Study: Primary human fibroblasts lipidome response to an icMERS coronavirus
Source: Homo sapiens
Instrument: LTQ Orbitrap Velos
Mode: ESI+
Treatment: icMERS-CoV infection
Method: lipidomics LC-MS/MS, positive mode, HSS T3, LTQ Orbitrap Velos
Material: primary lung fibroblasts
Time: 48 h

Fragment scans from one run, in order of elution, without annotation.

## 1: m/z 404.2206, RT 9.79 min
# Major
91.069 122.006 154.199 179.055 233.799 249.207 260.085 297.972 376.259

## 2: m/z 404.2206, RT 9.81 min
# Moderate
100.082 207.051 252.964 281.036 283.186 304.938 332.238 344.293 348.284 359.212 368.420 395.753
# Major
320.223 326.243 341.299 376.370 386.217 387.289

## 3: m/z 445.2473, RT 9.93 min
# Moderate
262.039 299.261 342.997 344.279 345.257 353.158 365.272 383.229 386.135 388.423 389.931 401.365 414.836 437.268
# Major
391.234 428.424 429.295 430.090

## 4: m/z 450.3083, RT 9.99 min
# Minor
363.374 390.234 391.171
# Moderate
405.316 432.402 433.394
# Major
392.238

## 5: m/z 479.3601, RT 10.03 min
# Moderate
102.128 105.967 113.955 193.062 230.003 230.211 241.276 249.257 404.303 423.135 431.732
# Major
308.197 374.244 392.255 402.240

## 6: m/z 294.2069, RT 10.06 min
# Minor
189.815 197.838
# Moderate
128.954 149.060 154.846 165.000 221.118 249.157 276.232 277.219 289.106
# Major
294.210

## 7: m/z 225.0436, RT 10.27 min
# Minor
108.904 109.101 123.117 147.044 197.096
# Moderate
165.055 207.175 209.029 211.009
# Major
105.034 166.958

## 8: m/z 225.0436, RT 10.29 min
# Minor
99.131 111.031 155.164 184.052
# Moderate
95.118 97.106 109.106 123.144 125.129 151.113 153.109 165.189 167.189 179.201 209.048 211.090
# Major
105.000 207.192

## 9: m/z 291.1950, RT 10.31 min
# Moderate
123.153 137.102 149.063 151.043 163.125 169.147 189.204 190.169 203.216 207.204 217.180 231.056 233.195 235.239 245.200 255.304 263.302
# Major
273.265

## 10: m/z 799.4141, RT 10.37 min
# Major
315.229 519.453 521.349 591.790 626.534 636.575 643.678 647.131 682.392 695.571 696.197 712.431 741.405 747.977 754.763 755.551 780.847 781.677

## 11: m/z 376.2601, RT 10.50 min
# Moderate
168.118 255.218 275.199 291.151 292.235 294.312 302.191 306.228 316.308 318.293 319.185 331.257 333.358 341.214
# Major
209.020 293.217 358.395 359.302

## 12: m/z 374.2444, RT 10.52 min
# Minor
138.114 255.223 289.234 291.207 317.256
# Moderate
272.208 290.215 311.204 318.231 339.291 344.224 355.709 356.352 357.305
# Major
329.181

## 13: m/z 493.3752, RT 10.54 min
# Minor
317.955 407.337 409.164 437.337 438.427 453.224
# Moderate
374.368 393.475 394.411 433.458 435.461 457.300 484.553
# Major
102.064 392.317 448.440 475.472 476.485

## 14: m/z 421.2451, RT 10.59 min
# Minor
403.291
# Moderate
337.221 375.264
# Major
319.177 376.297

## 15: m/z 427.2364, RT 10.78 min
# Moderate
140.107 149.024 199.076 261.113
# Major
193.050 217.086 341.066 359.077

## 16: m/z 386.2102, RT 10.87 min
# Moderate
123.146 164.884 195.967 214.068 242.123 255.303 284.149 285.207 297.336 310.293 323.393 326.297 328.174 336.235
# Major
341.377 350.408 368.250 369.317

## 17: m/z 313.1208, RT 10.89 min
# Moderate
83.097 149.034 179.127 183.237 193.135 195.225 223.186 235.237 239.144 257.134 269.284 285.226 296.340
# Major
205.143 253.172 271.317 277.263 295.243

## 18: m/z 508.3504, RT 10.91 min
# Moderate
251.126 271.194 382.777 421.448 423.195 432.349 452.440 463.337 464.462 465.273
# Major
377.994 404.365 431.404 445.311 448.283 450.181 490.444 491.337

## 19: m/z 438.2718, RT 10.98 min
# Minor
105.078 128.036 343.888 352.688
# Moderate
128.954 374.245 392.257 397.724
# Major
308.197 309.201 375.248 393.258

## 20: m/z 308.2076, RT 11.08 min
# Minor
102.091 146.994 184.798 267.009 305.748
# Moderate
123.118 216.235 290.188
# Major
207.113 224.140

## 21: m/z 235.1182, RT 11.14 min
# Minor
111.151 119.133 173.160 218.142
# Moderate
113.089 118.037 137.162 149.157 151.053 161.155 175.076 177.225 193.141 207.154
# Major
135.030 165.070 179.114 217.201

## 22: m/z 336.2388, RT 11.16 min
# Minor
228.179 276.095 303.361
# Moderate
235.041 254.315 264.215 319.297
# Major
291.129 318.315

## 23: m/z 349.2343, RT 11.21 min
# Minor
139.166 235.184 285.010 313.360
# Moderate
120.994 123.118 137.150 223.202 229.196 261.205 265.249 273.118 277.313 291.362 303.361 317.274 332.330
# Major
331.241

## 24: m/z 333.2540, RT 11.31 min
# Minor
107.046 187.183 247.145 316.259
# Moderate
125.085 137.178 149.067 163.110 237.226 245.169 255.140 263.212 275.090 277.233 287.159 297.214 313.369
# Major
315.237

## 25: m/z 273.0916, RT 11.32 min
# Minor
135.081 149.060 203.108 217.123 255.175
# Major
273.092

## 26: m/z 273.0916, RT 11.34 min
# Moderate
106.997 109.132 149.175 151.090 159.052 189.182 200.183 201.064 202.178 203.235 229.272 231.252 241.240 243.270
# Major
215.211 217.153 245.276 255.207

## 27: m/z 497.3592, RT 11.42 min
# Moderate
300.306 324.404 357.395 415.117 422.493 423.507 434.428 437.200 439.482 452.733 489.464
# Major
116.098 182.160 198.211 399.455 441.337 479.425 480.486

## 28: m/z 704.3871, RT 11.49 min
# Moderate
255.136 373.212 387.201 427.281 501.327 515.401 569.394 573.466 615.334 633.484 686.477 687.652
# Major
241.071 287.143 301.147 441.290 487.345 627.372

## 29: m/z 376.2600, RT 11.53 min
# Moderate
168.200 208.089 293.236 294.181 299.274 300.129 306.296 313.258 315.394 318.255 321.128 326.795 331.242 335.326 348.373
# Major
302.260 358.212 359.275

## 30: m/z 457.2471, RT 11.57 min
# Moderate
173.148 229.150 257.221 325.279 329.359 337.325 339.236 357.345 358.308 397.200 401.360 425.499 427.312 434.127 440.416 448.739
# Major
399.332 439.391

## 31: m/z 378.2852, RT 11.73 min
# Major
93.969 103.983 123.162 126.939 161.067 280.996 282.265 359.378

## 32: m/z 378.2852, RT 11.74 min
# Moderate
122.014 187.190 195.184 241.273 276.160 277.043 297.101 304.029 315.264 318.255 319.098 323.164 343.355 346.190
# Major
298.326 333.222 360.296 361.207

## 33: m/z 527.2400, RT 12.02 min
# Moderate
254.230 320.188 329.265 369.380 467.447 469.336 476.949 482.262 483.574 491.458 492.689 518.397 522.109
# Major
437.458 442.205 471.226 509.534 510.497

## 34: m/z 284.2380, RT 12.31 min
# Moderate
135.031 139.026 167.100 196.106 249.184
# Major
149.136 166.202 210.258 221.215 223.207 225.246 228.139 238.177 239.255 248.312 252.271 256.255 267.290

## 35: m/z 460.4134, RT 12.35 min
# Minor
397.457 415.385
# Moderate
140.080 349.380 404.350 442.456 443.442
# Major
321.316 348.369

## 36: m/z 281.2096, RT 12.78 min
# Minor
175.106 205.243
# Moderate
97.128 123.065 151.069 155.170 161.119 163.131 193.142 207.186 221.253 223.160 235.180 237.200 239.261 253.301 264.272
# Major
263.247

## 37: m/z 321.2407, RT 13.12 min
# Minor
156.127 265.240 304.352
# Moderate
123.142 138.983 149.056 171.137 193.097 195.118 219.278 225.218 261.206 263.150 275.299
# Major
118.982 203.020 243.224 303.229

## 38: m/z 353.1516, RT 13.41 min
# Moderate
129.044 135.068 183.174 195.132 223.077 225.175 233.114 236.158 253.261 267.134 279.275 307.228 318.280 325.337
# Major
293.320 295.273 297.218 335.252

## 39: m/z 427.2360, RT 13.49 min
# Moderate
129.048 185.101 210.158 241.181 255.144 257.320 283.011 287.258 297.082 367.269 369.280 382.365 385.111 386.033 410.241
# Major
269.152 315.329 409.363

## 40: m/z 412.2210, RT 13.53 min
# Minor
257.090 369.216
# Moderate
313.153
# Major
355.151 356.159 412.221

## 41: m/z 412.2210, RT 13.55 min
# Minor
357.210 367.306 394.314 395.366
# Moderate
313.194 369.326
# Major
355.164 356.174

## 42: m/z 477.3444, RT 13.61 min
# Moderate
93.002 230.141 297.220 313.026 350.963 390.238 407.811 432.326
# Major
102.128 128.954

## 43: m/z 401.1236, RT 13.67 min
# Minor
275.269 382.174
# Moderate
199.093 200.029 201.127 341.141 355.329 392.909
# Major
299.198 300.181 301.210 383.321

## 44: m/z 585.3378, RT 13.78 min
# Minor
158.988 416.412 453.385 567.687
# Moderate
298.202 331.356 538.492
# Major
216.108 371.266 568.467

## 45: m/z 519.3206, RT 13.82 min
# Minor
100.076 117.982 123.906 126.035 128.953 184.073 184.170 218.132 302.198 379.201 383.254 449.073 453.332 456.321
# Moderate
136.053 419.231 483.343
# Major
519.320

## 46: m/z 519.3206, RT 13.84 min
# Minor
484.374 502.455
# Moderate
383.391 419.293 453.446 501.517
# Major
483.467

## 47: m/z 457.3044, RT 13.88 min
# Minor
199.039 372.250 373.186 397.241 425.381
# Moderate
123.028 288.145 439.369 440.331
# Major
399.270

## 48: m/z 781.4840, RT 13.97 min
# Moderate
283.112 312.101 371.115 388.955 483.380 569.289 637.581 638.455 656.629 722.716 723.416 732.498 746.457 764.806
# Major
390.368 512.353 707.300 763.387

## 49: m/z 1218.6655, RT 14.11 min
# Minor
583.424 1111.680 1183.770
# Moderate
401.282 529.284 601.396 729.556 801.531 929.577 1001.609 1129.720
# Major
1201.723

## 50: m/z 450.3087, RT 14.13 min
# Minor
268.202 368.268 370.343 415.363
# Moderate
387.227 390.336 391.355 393.138 405.200 432.512 433.301 441.387
# Major
392.324 394.215

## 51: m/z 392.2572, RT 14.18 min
# Moderate
306.182 374.244
# Major
307.185 308.187

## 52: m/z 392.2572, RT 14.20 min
# Moderate
290.182 306.211
# Major
307.194 308.202 374.279

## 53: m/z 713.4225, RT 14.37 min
# Minor
159.060 242.057
# Moderate
416.219 459.312 500.519 538.445
# Major
216.072 298.233 499.384 581.482

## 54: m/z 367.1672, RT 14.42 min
# Minor
195.109 223.178 279.251 291.346
# Moderate
123.088 149.104 239.160 293.240 307.318 311.350 321.188 322.353 325.266 331.330 340.106 348.378
# Major
309.064 349.378

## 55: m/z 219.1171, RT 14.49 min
# Minor
88.970 97.011 99.012 108.859 123.072 159.048 192.153
# Moderate
119.110 121.113 135.025 145.066 149.043 160.003 163.161 178.131 191.112
# Major
91.123 141.114

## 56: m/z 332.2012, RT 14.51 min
# Moderate
136.088 149.076 149.997 237.821 247.994 255.135 259.279 262.174 271.316 272.214 274.256 286.295 287.228
# Major
219.121 288.149 297.271 314.274 315.290

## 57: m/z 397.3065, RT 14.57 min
# Moderate
167.117 243.906 307.044
# Major
140.144 149.060 337.204 369.244 379.227 397.301

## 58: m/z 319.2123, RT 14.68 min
# Minor
149.133 151.095 163.122 245.174 261.172 273.297
# Moderate
137.111 179.170 207.077
# Major
197.116 263.089 301.173

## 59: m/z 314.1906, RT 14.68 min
# Moderate
91.866 94.096 149.059 161.087 186.046 193.234 194.106 202.921 209.096 210.100 272.154 298.048 300.234
# Major
91.054 105.033 106.036 255.890 296.295

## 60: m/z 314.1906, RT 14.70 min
# Minor
165.164 298.063
# Major
219.045 296.252 297.167

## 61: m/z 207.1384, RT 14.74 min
# Minor
97.136 125.086 203.149
# Moderate
101.106 109.084 123.123 132.967 149.102 161.113 163.197 165.167 165.892 177.095 180.212
# Major
129.101 151.094 189.111

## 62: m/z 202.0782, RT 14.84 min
# Minor
142.159
# Major
202.078

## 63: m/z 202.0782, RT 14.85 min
# Minor
132.177 156.114
# Moderate
158.093 160.156 166.217
# Major
127.090 142.092 184.128 185.200

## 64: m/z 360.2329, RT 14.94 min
# Moderate
177.057 180.078 182.965 202.255 230.210 282.271 290.147 297.212 300.983 302.362 303.798 316.027 324.187 332.289
# Major
231.153 249.128 288.258 343.262

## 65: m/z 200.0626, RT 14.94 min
# Minor
199.055 199.112 199.149 199.178 200.014 200.023 200.031 200.101 200.126 200.161 200.237
# Moderate
200.202
# Major
200.063

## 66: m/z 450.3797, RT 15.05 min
# Minor
217.080 361.384
# Moderate
145.023 289.165 432.287
# Major
433.396

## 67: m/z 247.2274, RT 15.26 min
# Minor
135.040 175.122 176.992 185.238
# Moderate
89.038 149.015 163.173 191.228
# Major
107.035 229.172

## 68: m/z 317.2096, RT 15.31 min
# Moderate
149.098 151.064 185.049 205.193 219.101 229.159 233.142 243.147 247.194 255.180 257.066 271.326 281.335 289.335
# Major
195.134 261.202 299.227 300.327

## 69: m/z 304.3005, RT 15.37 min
# Minor
137.049
# Moderate
113.126 123.061 150.043 167.082 183.173 206.165 216.243 220.222 230.166 244.135 258.289 268.273 269.327 276.264 287.271
# Major
248.212 286.152

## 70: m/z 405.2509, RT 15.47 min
# Minor
219.125
# Moderate
291.195 321.193
# Major
303.182 375.252

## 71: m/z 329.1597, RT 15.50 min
# Minor
95.873 108.019 121.143 145.069 172.808 182.914
# Moderate
149.059 174.992 188.163 209.096 226.886 228.196 245.114 269.191
# Major
98.984 187.112 268.264

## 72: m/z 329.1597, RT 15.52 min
# Minor
174.958 207.170 245.225 312.253
# Moderate
157.023 187.208 209.035 217.017 251.084 259.226 268.279 283.281 311.352
# Major
213.103 253.031 269.203 273.072

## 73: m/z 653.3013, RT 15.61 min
# Minor
581.378 598.358
# Moderate
541.245 579.258 635.411
# Major
597.287

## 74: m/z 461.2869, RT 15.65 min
# Moderate
94.074 133.941 147.170 223.846 343.217 366.347
# Major
140.144 255.135 321.278 348.286 349.287
